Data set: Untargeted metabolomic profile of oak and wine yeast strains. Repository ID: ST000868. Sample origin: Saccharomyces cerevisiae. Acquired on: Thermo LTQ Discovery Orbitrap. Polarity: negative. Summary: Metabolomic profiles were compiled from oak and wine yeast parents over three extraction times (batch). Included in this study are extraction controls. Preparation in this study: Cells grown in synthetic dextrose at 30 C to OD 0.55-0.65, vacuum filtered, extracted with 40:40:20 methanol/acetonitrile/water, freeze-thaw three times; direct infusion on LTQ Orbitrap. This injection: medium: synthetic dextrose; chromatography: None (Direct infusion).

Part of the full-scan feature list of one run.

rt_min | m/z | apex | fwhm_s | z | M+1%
0.06 | 96.960 | 7.5e5 | 2 | - | -
0.07 | 367.106 | 7.5e5 | 2 | 1 | 10
0.07 | 366.109 | 1.9e5 | 2 | - | -
0.07 | 173.105 | 1.3e5 | 2 | - | -
0.07 | 426.023 | 8.9e4 | 8 | - | -
0.07 | 238.892 | 7.3e4 | 3 | - | -
0.08 | 306.077 | 6.4e5 | 11 | - | -
0.08 | 259.023 | 4.0e5 | 10 | - | -
0.08 | 168.991 | 2.7e5 | 10 | - | -
0.08 | 308.199 | 1.2e5 | 7 | - | -
0.08 | 571.290 | 1.0e5 | 10 | - | -
0.08 | 229.012 | 8.6e4 | 9 | - | -
0.08 | 383.115 | 8.0e4 | 4 | - | -
0.08 | 775.465 | 6.0e4 | 2 | - | -
0.08 | 190.964 | 5.5e4 | 10 | - | -
0.08 | 208.974 | 5.5e4 | 3 | - | -
0.08 | 309.507 | 4.1e4 | 10 | - | -
0.09 | 118.943 | 1.1e5 | 6 | - | -
0.09 | 285.010 | 1.0e5 | 5 | - | -
0.09 | 289.034 | 7.7e4 | 10 | - | -
0.09 | 171.007 | 6.7e4 | 10 | - | -
0.09 | 174.938 | 6.7e4 | 10 | - | -
0.09 | 158.926 | 6.1e4 | 11 | - | -
0.09 | 265.996 | 5.9e4 | 13 | - | -
0.09 | 323.029 | 5.5e4 | 9 | - | -
0.09 | 195.897 | 5.2e4 | 4 | - | -
0.09 | 402.996 | 5.2e4 | 8 | - | -
0.09 | 294.038 | 4.7e4 | 2 | - | -
0.09 | 111.020 | 4.3e4 | 10 | - | -
0.09 | 251.962 | 3.6e4 | 2 | - | -
0.09 | 392.089 | 3.3e4 | 2 | - | -
0.10 | 404.045 | 3.1e5 | 8 | - | -
0.10 | 299.006 | 9.8e4 | 6 | - | -
0.10 | 606.076 | 7.6e4 | 5 | - | -
0.10 | 134.048 | 6.5e4 | 13 | - | -
0.10 | 565.048 | 5.6e4 | 9 | - | -
0.10 | 254.079 | 5.3e4 | 11 | - | -
0.10 | 187.025 | 3.9e4 | 2 | - | -
0.10 | 216.910 | 1.4e6 | 7 | - | -
0.10 | 339.200 | 2.2e5 | 9 | - | -
0.10 | 59.014 | 1.8e5 | 3 | - | -
0.10 | 272.089 | 1.5e5 | 11 | - | -
0.10 | 178.964 | 1.4e5 | 10 | - | -
0.10 | 263.476 | 1.2e5 | 8 | - | -
0.10 | 266.959 | 1.1e5 | 7 | - | -
0.10 | 307.080 | 6.6e4 | 6 | - | -
0.10 | 266.152 | 5.8e4 | 5 | - | -
0.10 | 369.040 | 5.1e4 | 7 | - | -
0.10 | 282.021 | 4.8e4 | 6 | - | -
0.10 | 458.939 | 4.6e4 | 6 | - | -
0.10 | 243.030 | 4.0e4 | 7 | - | -
0.10 | 213.187 | 3.8e4 | 5 | - | -
0.10 | 254.905 | 3.4e4 | 2 | - | -
0.10 | 505.990 | 2.8e4 | 4 | - | -
0.11 | 96.961 | 1.6e7 | 4 | - | -
0.11 | 227.202 | 1.7e6 | 7 | 1 | 13
0.11 | 98.956 | 7.4e5 | 8 | - | -
0.11 | 338.989 | 6.5e5 | 8 | - | -
0.11 | 293.180 | 5.4e5 | 8 | 1 | 13
0.11 | 279.164 | 4.5e5 | 6 | 1 | 12
0.11 | 282.252 | 2.8e5 | 8 | - | -
0.11 | 241.218 | 2.1e5 | 8 | - | -
0.11 | 276.112 | 1.7e5 | 8 | 2 | 31
0.11 | 269.249 | 1.1e5 | 8 | - | -
0.11 | 297.153 | 8.6e4 | 9 | - | -
0.11 | 356.991 | 7.8e4 | 6 | - | -
0.11 | 265.012 | 7.4e4 | 7 | - | -
0.11 | 282.954 | 6.0e4 | 5 | - | -
0.11 | 275.018 | 5.7e4 | 8 | - | -
0.11 | 285.271 | 3.5e4 | 6 | - | -
0.12 | 253.218 | 8.4e5 | 8 | 1 | 16
0.12 | 299.260 | 4.6e5 | 9 | 1 | 17
0.12 | 143.108 | 1.4e5 | 9 | - | -
0.12 | 297.244 | 1.3e5 | 7 | - | -
0.12 | 97.960 | 1.2e5 | 7 | - | -
0.12 | 218.906 | 1.0e5 | 7 | - | -
0.12 | 132.997 | 9.8e4 | 9 | - | -
0.12 | 314.877 | 7.8e4 | 5 | - | -
0.12 | 326.188 | 7.5e4 | 10 | - | -
0.12 | 117.037 | 5.5e4 | 8 | - | -
0.12 | 403.556 | 4.1e4 | 9 | - | -
0.12 | 200.174 | 4.0e4 | 4 | - | -
0.12 | 129.093 | 3.1e4 | 8 | - | -
0.13 | 271.228 | 3.6e5 | 8 | 1 | 17
0.13 | 352.834 | 2.1e5 | 5 | - | -
0.13 | 91.041 | 1.8e5 | 6 | - | -
0.13 | 98.965 | 1.0e5 | 8 | - | -
0.13 | 309.175 | 6.9e4 | 6 | - | -
0.13 | 196.932 | 6.7e4 | 5 | - | -
0.13 | 370.805 | 3.5e4 | 5 | - | -
0.13 | 321.176 | 2.3e4 | 4 | - | -
0.14 | 194.928 | 4.1e6 | 5 | - | -
0.14 | 255.233 | 3.5e6 | 9 | 1 | 15
0.14 | 79.958 | 2.0e6 | 7 | - | -
0.14 | 196.924 | 3.1e5 | 5 | - | -
0.14 | 368.808 | 1.8e5 | 6 | - | -
0.14 | 330.851 | 1.0e5 | 5 | - | -
0.14 | 336.859 | 8.8e4 | 5 | - | -
0.14 | 269.213 | 7.8e4 | 7 | - | -
0.14 | 488.756 | 5.3e4 | 5 | - | -
